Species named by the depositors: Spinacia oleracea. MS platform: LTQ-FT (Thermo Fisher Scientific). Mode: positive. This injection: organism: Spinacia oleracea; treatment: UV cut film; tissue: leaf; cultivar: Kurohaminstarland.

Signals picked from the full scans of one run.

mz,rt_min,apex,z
308.001,30.05,1.4e4,-
809.397,30.05,9.9e3,-
350.117,30.08,2.2e4,1
691.030,30.08,1.9e4,-
614.252,30.08,1.8e4,-
394.879,30.08,1.3e4,-
502.575,30.08,1.3e4,-
679.299,30.08,1.2e4,-
460.691,30.08,1.0e4,-
1044.765,30.11,2.6e4,1
691.041,30.11,1.2e4,-
649.396,30.11,9.7e3,-
394.885,30.11,8.9e3,-
552.836,30.11,8.8e3,-
1045.368,30.13,2.6e4,-
789.763,30.13,1.5e4,-
1155.845,30.16,2.0e4,3
691.052,30.16,1.9e4,-
349.578,30.16,1.8e4,2
614.271,30.16,1.7e4,-
1045.569,30.16,1.7e4,-
974.533,30.16,1.6e4,1
1397.308,30.16,1.6e4,1
311.222,30.16,1.6e4,-
394.890,30.16,1.5e4,-
502.582,30.16,1.3e4,-
460.705,30.16,1.2e4,-
425.266,30.16,1.1e4,-
501.146,30.16,1.1e4,-
921.394,30.16,1.1e4,-
233.057,30.16,1.0e4,-
1044.566,30.16,1.0e4,-
368.565,30.16,9.8e3,-
1307.432,30.16,9.5e3,1
975.033,30.19,7.9e3,2
308.001,30.21,1.2e4,-
394.893,30.21,1.2e4,-
309.998,30.21,1.2e4,-
368.567,30.21,8.4e3,-
350.117,30.24,2.3e4,1
460.707,30.24,1.1e4,-
425.269,30.24,1.1e4,-
552.845,30.27,1.5e4,-
502.588,30.27,1.1e4,-
1105.663,30.27,1.1e4,-
1382.065,30.30,9.9e3,-
551.854,30.33,1.1e4,2
614.258,30.33,1.0e4,-
614.281,30.33,1.0e4,-
789.789,30.33,8.4e3,-
249.206,30.33,8.1e3,-
381.036,30.36,1.0e4,-
614.246,30.39,1.7e4,-
789.742,30.39,1.4e4,-
309.998,30.39,1.2e4,-
552.826,30.42,1.5e4,-
502.570,30.42,1.1e4,-
425.250,30.42,1.0e4,-
347.077,30.45,2.2e4,1
502.556,30.45,8.9e3,-
304.640,30.45,8.7e3,-
382.030,30.48,8.2e3,-
308.001,30.54,1.3e4,-
425.259,30.54,8.7e3,-
789.752,30.57,1.3e4,-
309.998,30.57,1.1e4,-
502.576,30.69,8.7e3,-
691.021,30.74,1.8e4,-
789.735,30.74,1.3e4,-
394.875,30.74,1.1e4,-
502.565,30.74,9.9e3,-
236.184,30.78,2.4e4,-
309.998,30.78,1.1e4,-
699.157,30.80,2.0e4,1
350.117,30.87,2.6e4,1
614.262,30.87,1.6e4,-
691.043,30.87,1.5e4,-
552.837,30.87,1.2e4,-
425.262,30.90,9.3e3,-
789.771,30.90,8.4e3,-
460.704,30.90,8.2e3,-
614.274,31.04,8.1e3,-
972.483,31.08,8.1e3,-
653.152,31.13,1.6e4,-
356.585,31.16,1.6e4,2
789.756,31.16,1.6e4,-
1425.338,31.16,1.3e4,-
1167.001,31.16,1.1e4,-
394.885,31.16,1.0e4,-
394.889,31.16,9.6e3,-
502.581,31.16,8.5e3,-
425.266,31.16,8.4e3,-
691.031,31.18,1.8e4,-
394.881,31.18,1.4e4,-
425.256,31.18,1.4e4,-
502.574,31.18,1.3e4,-
381.036,31.18,1.2e4,-
460.692,31.18,1.2e4,-
1382.018,31.18,1.1e4,-
368.559,31.18,9.1e3,-
